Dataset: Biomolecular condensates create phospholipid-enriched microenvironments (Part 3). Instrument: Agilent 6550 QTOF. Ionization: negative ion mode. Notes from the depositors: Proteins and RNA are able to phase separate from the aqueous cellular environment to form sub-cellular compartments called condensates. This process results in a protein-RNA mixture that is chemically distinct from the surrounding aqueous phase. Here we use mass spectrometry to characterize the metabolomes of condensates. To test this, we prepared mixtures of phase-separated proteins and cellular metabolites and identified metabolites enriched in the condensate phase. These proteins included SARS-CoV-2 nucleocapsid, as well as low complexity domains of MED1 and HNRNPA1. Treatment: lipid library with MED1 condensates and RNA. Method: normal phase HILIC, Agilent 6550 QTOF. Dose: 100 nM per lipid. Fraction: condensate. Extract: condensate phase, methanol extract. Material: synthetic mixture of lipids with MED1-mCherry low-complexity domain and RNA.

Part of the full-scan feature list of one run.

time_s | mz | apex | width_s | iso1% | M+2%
96 | 370.935 | 3.7e5 | 7 | 13 | 55
96 | 397.954 | 1.2e5 | 6 | 16 | 26
96 | 384.949 | 5.9e4 | 7 | - | -
96 | 424.983 | 4.9e4 | 7 | - | -
96 | 245.976 | 4.0e4 | 4 | - | -
97 | 919.228 | 5.4e4 | 10 | 37 | -
97 | 627.137 | 4.8e4 | 13 | - | -
97 | 135.895 | 4.1e4 | 68 | - | -
98 | 186.967 | 3.4e6 | 6 | 5 | 42
98 | 34.968 | 8.7e5 | 6 | - | -
98 | 59.014 | 5.0e5 | 6 | - | -
98 | 36.965 | 4.2e5 | 7 | - | -
98 | 211.011 | 3.4e5 | 5 | - | -
98 | 134.895 | 3.2e5 | 93 | - | -
98 | 234.005 | 2.2e5 | 17 | - | -
98 | 241.108 | 1.4e5 | 6 | 15 | -
98 | 136.892 | 1.2e5 | 93 | - | -
98 | 190.959 | 1.0e5 | 6 | - | -
98 | 522.931 | 9.0e4 | 6 | - | -
98 | 381.010 | 5.6e4 | 7 | - | -
98 | 524.927 | 5.4e4 | 5 | - | -
98 | 532.359 | 5.2e4 | 4 | - | -
98 | 213.008 | 4.3e4 | 5 | - | -
98 | 170.946 | 4.0e4 | 9 | - | -
99 | 365.982 | 1.7e5 | 8 | - | -
99 | 242.007 | 1.6e5 | 4 | - | -
99 | 366.991 | 4.5e4 | 6 | - | -
100 | 338.963 | 1.1e6 | 5 | 11 | 47
100 | 214.989 | 6.0e5 | 4 | - | -
100 | 274.983 | 5.8e5 | 5 | - | -
100 | 276.980 | 2.4e5 | 4 | - | -
100 | 216.986 | 2.0e5 | 4 | - | -
100 | 352.979 | 9.1e4 | 4 | - | -
100 | 342.957 | 7.2e4 | 4 | - | -
100 | 336.948 | 5.1e4 | 5 | - | -
100 | 354.976 | 4.9e4 | 4 | - | -
101 | 343.135 | 2.7e5 | 5 | - | -
101 | 170.083 | 2.4e5 | 5 | - | -
101 | 821.518 | 1.4e5 | 4 | - | -
101 | 437.995 | 8.1e4 | 4 | - | -
101 | 447.134 | 7.8e4 | 3 | - | -
102 | 773.535 | 1.3e6 | 4 | 44 | 12
102 | 747.518 | 1.0e6 | 5 | 42 | -
102 | 745.503 | 8.9e5 | 4 | 44 | -
102 | 719.487 | 6.8e5 | 4 | 41 | 17
102 | 1065.624 | 2.3e5 | 5 | 58 | -
102 | 1039.607 | 2.1e5 | 6 | 53 | -
102 | 733.502 | 1.9e5 | 5 | - | -
102 | 759.518 | 1.7e5 | 4 | - | -
102 | 1037.593 | 1.7e5 | 4 | 56 | -
102 | 691.417 | 1.5e5 | 6 | 37 | -
102 | 1011.577 | 1.4e5 | 4 | 52 | -
102 | 306.992 | 4.9e4 | 4 | - | -
103 | 291.086 | 2.4e7 | 46 | 19 | 3
103 | 305.099 | 1.3e5 | 26 | - | -
103 | 247.093 | 1.0e5 | 24 | - | -
103 | 273.072 | 8.2e4 | 27 | - | -
103 | 290.099 | 6.1e4 | 33 | - | -
105 | 215.067 | 5.4e4 | 54 | - | -
105 | 233.078 | 4.6e4 | 52 | - | -
106 | 292.156 | 2.6e5 | 17 | - | -
109 | 571.165 | 2.3e5 | 6 | 34 | -
109 | 863.256 | 1.0e5 | 5 | 44 | -
110 | 198.955 | 5.3e4 | 13 | - | -
112 | 330.919 | 2.2e5 | 9 | 26 | 45
112 | 312.909 | 2.0e5 | 8 | 26 | 46
112 | 258.921 | 1.1e5 | 10 | - | -
112 | 288.909 | 5.3e4 | 7 | - | -
112 | 329.922 | 4.9e4 | 7 | - | -
112 | 311.912 | 4.6e4 | 6 | - | -
112 | 276.932 | 4.5e4 | 6 | - | -
112 | 232.925 | 4.4e4 | 9 | - | -
113 | 286.912 | 8.8e4 | 8 | - | -
113 | 336.899 | 7.5e4 | 7 | - | -
114 | 208.935 | 1.8e6 | 19 | - | -
114 | 210.933 | 7.2e5 | 19 | - | -
114 | 209.935 | 1.7e5 | 20 | - | -
114 | 172.958 | 8.6e4 | 19 | - | -
114 | 211.932 | 6.3e4 | 20 | - | -
114 | 212.930 | 5.2e4 | 20 | - | -
115 | 165.020 | 1.7e5 | 13 | - | -
116 | 369.059 | 6.1e4 | 12 | - | -
117 | 326.031 | 3.9e5 | 19 | 21 | -
117 | 138.020 | 1.5e5 | 21 | - | -
117 | 130.958 | 8.7e4 | 15 | - | -
117 | 351.049 | 7.1e4 | 15 | - | -
117 | 190.016 | 6.9e4 | 20 | - | -
117 | 202.961 | 6.1e4 | 11 | - | -
117 | 345.149 | 6.1e4 | 32 | - | -
117 | 182.997 | 4.6e4 | 16 | - | -
117 | 340.045 | 4.3e4 | 48 | - | -
117 | 252.016 | 4.1e4 | 25 | - | -
118 | 154.966 | 2.6e5 | 14 | - | -
118 | 233.155 | 9.1e4 | 30 | - | -
118 | 417.071 | 6.3e4 | 30 | - | -
118 | 282.041 | 5.3e4 | 24 | - | -
118 | 329.153 | 3.9e4 | 27 | - | -
119 | 296.065 | 1.8e5 | 17 | - | -
119 | 182.023 | 1.7e5 | 13 | - | -
119 | 298.060 | 6.0e4 | 17 | - | -
119 | 184.020 | 5.9e4 | 13 | - | -
120 | 431.220 | 5.1e4 | 67 | - | -
122 | 168.982 | 9.0e4 | 23 | - | -
122 | 344.163 | 6.1e4 | 69 | - | -
123 | 242.176 | 1.7e5 | 38 | 16 | -
123 | 312.909 | 1.4e5 | 20 | 27 | -
125 | 278.153 | 7.3e4 | 38 | - | -
127 | 198.003 | 5.5e4 | 13 | - | -
131 | 691.399 | 7.4e4 | 54 | - | -
131 | 228.063 | 4.4e4 | 17 | - | -
135 | 388.189 | 7.6e4 | 43 | 25 | -
136 | 94.925 | 1.2e5 | 59 | - | -
138 | 92.928 | 1.8e5 | 58 | - | -
139 | 140.976 | 4.4e4 | 39 | - | -
142 | 142.973 | 4.5e4 | 33 | - | -
143 | 200.023 | 7.5e4 | 36 | - | -
143 | 352.213 | 5.7e4 | 44 | - | -
143 | 242.043 | 5.3e4 | 18 | - | -
144 | 80.965 | 2.3e5 | 24 | - | -
144 | 110.976 | 1.3e5 | 25 | - | -
144 | 212.033 | 1.2e5 | 12 | - | -
146 | 214.048 | 5.2e4 | 9 | - | -
146 | 214.031 | 4.3e4 | 9 | - | -
151 | 204.052 | 2.7e5 | 12 | 9 | -
151 | 127.017 | 2.2e5 | 20 | - | -
151 | 571.165 | 2.0e5 | 14 | 33 | 12
151 | 196.029 | 6.2e4 | 15 | - | -
152 | 152.003 | 2.0e5 | 15 | - | -
152 | 447.134 | 2.0e5 | 14 | 23 | -
152 | 277.192 | 6.1e4 | 4 | - | -
152 | 210.044 | 4.2e4 | 13 | - | -
153 | 276.137 | 8.0e4 | 6 | - | -
153 | 129.014 | 7.9e4 | 20 | - | -
154 | 34.968 | 3.4e5 | 22 | - | -
154 | 311.154 | 3.0e5 | 4 | 17 | -
154 | 36.965 | 1.8e5 | 22 | - | -
154 | 184.037 | 5.5e4 | 18 | - | -
158 | 733.502 | 1.2e5 | 14 | 43 | -
159 | 773.535 | 8.7e5 | 14 | 46 | 14
159 | 747.519 | 7.6e5 | 14 | 44 | 11
159 | 497.168 | 6.4e5 | 17 | 27 | 12
159 | 719.487 | 2.6e5 | 15 | 42 | 27
159 | 335.047 | 1.4e5 | 14 | 15 | -
159 | 759.518 | 1.0e5 | 14 | 44 | -
159 | 511.182 | 5.4e4 | 17 | - | -
159 | 761.530 | 4.0e4 | 13 | 42 | -
159 | 809.521 | 4.0e4 | 12 | 53 | -
160 | 745.503 | 2.9e5 | 14 | 47 | -
160 | 483.151 | 1.3e5 | 17 | 29 | -
160 | 519.149 | 1.2e5 | 12 | 29 | -
161 | 91.040 | 5.7e5 | 15 | 4 | -
161 | 343.995 | 5.1e5 | 23 | 14 | -
161 | 192.052 | 4.1e5 | 11 | 7 | -
161 | 163.025 | 2.0e5 | 14 | - | -
161 | 184.008 | 1.7e5 | 14 | - | -
161 | 182.979 | 1.4e5 | 13 | - | -
161 | 89.024 | 8.1e4 | 29 | - | -
161 | 154.018 | 5.4e4 | 17 | - | -
161 | 334.984 | 4.2e4 | 5 | - | -
162 | 166.985 | 2.2e5 | 13 | - | -
162 | 184.996 | 1.4e5 | 8 | - | -
162 | 403.066 | 1.2e5 | 7 | - | -
162 | 436.023 | 9.4e4 | 9 | 23 | 27
162 | 226.048 | 8.4e4 | 14 | - | -
162 | 351.007 | 6.3e4 | 11 | - | -
162 | 173.055 | 6.3e4 | 9 | - | -
162 | 284.027 | 5.8e4 | 7 | - | -
162 | 293.176 | 5.8e4 | 82 | - | -
162 | 199.011 | 4.8e4 | 9 | - | -
162 | 230.983 | 4.8e4 | 13 | - | -
162 | 286.970 | 4.7e4 | 7 | - | -
162 | 228.027 | 4.2e4 | 4 | - | -
162 | 124.992 | 4.1e4 | 15 | - | -
163 | 188.982 | 1.7e5 | 6 | - | -
163 | 94.981 | 1.0e5 | 14 | - | -
163 | 444.092 | 1.0e5 | 3 | - | -
163 | 220.988 | 9.1e4 | 6 | - | -
163 | 387.070 | 9.1e4 | 4 | - | -
163 | 739.225 | 7.6e4 | 4 | - | -
163 | 417.071 | 7.1e4 | 60 | - | -
163 | 1037.592 | 6.9e4 | 6 | 62 | -
163 | 1011.577 | 6.9e4 | 6 | - | -
163 | 198.053 | 6.7e4 | 12 | - | -
163 | 135.030 | 5.9e4 | 19 | - | -
163 | 171.043 | 5.3e4 | 19 | - | -
163 | 270.986 | 5.3e4 | 5 | - | -
163 | 238.980 | 5.2e4 | 5 | - | -
163 | 252.997 | 5.2e4 | 6 | - | -
164 | 400.954 | 4.1e5 | 5 | 13 | 23
164 | 264.952 | 2.4e5 | 7 | - | -
164 | 1065.624 | 2.1e5 | 7 | 57 | 21
164 | 789.257 | 2.1e5 | 5 | 39 | -
164 | 1039.608 | 2.0e5 | 7 | 50 | 16
164 | 138.985 | 1.2e5 | 7 | - | -
165 | 248.081 | 6.3e5 | 7 | 32 | -
165 | 241.073 | 1.5e5 | 7 | - | -
165 | 249.080 | 9.9e4 | 4 | - | -
165 | 255.088 | 6.7e4 | 9 | - | -
165 | 119.035 | 4.5e4 | 38 | - | -
165 | 234.065 | 4.0e4 | 11 | - | -
